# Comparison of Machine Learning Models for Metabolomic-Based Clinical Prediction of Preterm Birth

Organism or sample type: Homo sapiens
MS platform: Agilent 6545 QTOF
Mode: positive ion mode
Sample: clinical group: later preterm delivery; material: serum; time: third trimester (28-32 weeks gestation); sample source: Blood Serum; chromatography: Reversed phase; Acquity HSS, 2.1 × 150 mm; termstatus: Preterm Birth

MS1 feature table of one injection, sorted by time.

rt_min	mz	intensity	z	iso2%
5.27	959.567	4.6e2	-	-
5.28	231.146	1.8e3	-	-
5.28	428.228	5.5e2	-	-
5.29	223.072	5.4e2	-	-
5.29	497.308	7.0e2	-	-
5.29	295.150	6.2e2	-	-
5.29	169.051	4.9e2	-	-
5.30	383.203	1.1e3	-	-
5.30	386.240	7.3e2	-	-
5.30	227.088	1.3e3	-	-
5.30	353.119	1.0e3	-	-
5.31	381.150	7.7e2	-	-
5.32	327.140	1.7e3	-	-
5.32	261.109	1.1e3	-	-
5.33	225.146	4.9e2	-	-
5.33	611.323	4.8e2	-	-
5.34	223.093	1.7e3	-	-
5.34	186.148	4.6e2	-	-
5.34	237.109	1.2e3	-	-
5.34	231.022	9.3e2	-	-
5.34	641.333	6.7e2	-	-
5.35	267.155	2.9e3	1	-
5.35	479.281	2.4e3	1	-
5.35	149.045	2.0e3	-	-
5.35	245.114	1.1e3	-	-
5.35	449.234	6.7e2	-	-
5.35	228.128	6.3e2	-	-
5.35	103.005	4.4e2	-	-
5.35	221.114	2.1e3	-	-
5.35	123.518	6.9e2	-	-
5.35	450.241	5.7e2	-	-
5.36	633.336	4.4e2	2	-
5.37	362.221	6.7e2	-	-
5.37	171.049	8.2e2	-	-
5.37	265.103	7.7e2	-	-
5.39	218.211	1.5e3	-	-
5.39	447.218	5.0e2	-	-
5.40	215.065	7.8e2	-	-
5.40	286.134	4.4e2	-	-
5.41	197.116	9.8e2	-	-
5.41	194.086	6.7e2	-	-
5.41	169.051	4.7e2	-	-
5.41	472.256	5.5e2	-	-
5.42	331.171	5.7e2	-	-
5.42	111.080	2.4e3	-	-
5.42	193.997	4.4e2	-	-
5.43	638.723	1.7e3	2	-
5.43	630.740	9.0e2	2	-
5.43	354.174	5.5e2	-	-
5.44	619.750	1.6e3	2	-
5.44	197.078	1.4e3	-	-
5.44	369.150	1.2e3	-	-
5.44	309.130	4.3e2	-	-
5.44	493.259	4.8e2	-	-
5.45	163.133	2.4e3	-	-
5.45	523.307	1.6e3	-	-
5.45	247.085	9.0e2	-	-
5.45	177.088	4.4e2	-	-
5.46	101.043	6.5e2	-	-
5.46	355.135	5.6e2	-	-
5.46	107.070	4.3e2	-	-
5.47	279.119	1.1e3	-	-
5.47	210.117	4.3e2	-	-
5.47	359.007	1.6e3	-	-
5.48	223.169	2.1e3	-	-
5.48	241.104	1.1e3	-	-
5.48	312.177	6.0e2	-	-
5.49	391.033	8.2e2	-	-
5.49	386.240	4.9e2	-	-
5.50	191.067	1.5e3	-	-
5.50	406.248	7.8e2	-	-
5.50	123.080	6.9e2	-	-
5.50	165.067	7.8e2	-	-
5.50	125.096	5.2e2	-	-
5.50	335.143	5.2e2	-	-
5.51	171.101	7.2e2	-	-
5.51	291.179	6.5e2	-	-
5.51	227.059	1.9e3	-	-
5.51	233.075	1.8e3	-	-
5.51	139.006	1.0e3	-	-
5.51	268.085	7.6e2	-	-
5.51	287.146	7.0e2	-	-
5.51	180.033	6.4e2	-	-
5.51	153.090	4.8e2	-	-
5.51	95.085	4.5e2	-	-
5.52	134.546	2.6e3	-	-
5.52	125.541	8.5e2	-	-
5.52	208.085	6.8e2	-	-
5.52	284.056	5.5e2	-	-
5.52	376.188	5.1e2	-	-
5.52	497.307	4.8e2	-	-
5.52	309.129	1.8e3	-	-
5.52	491.244	4.5e2	-	-
5.53	309.166	1.0e3	-	-
5.54	277.101	9.4e2	-	-
5.54	156.560	8.8e2	-	-
5.54	233.137	7.9e2	-	-
5.55	215.127	1.3e3	-	-
5.55	567.333	1.1e3	1	-
5.56	272.154	7.1e2	-	-
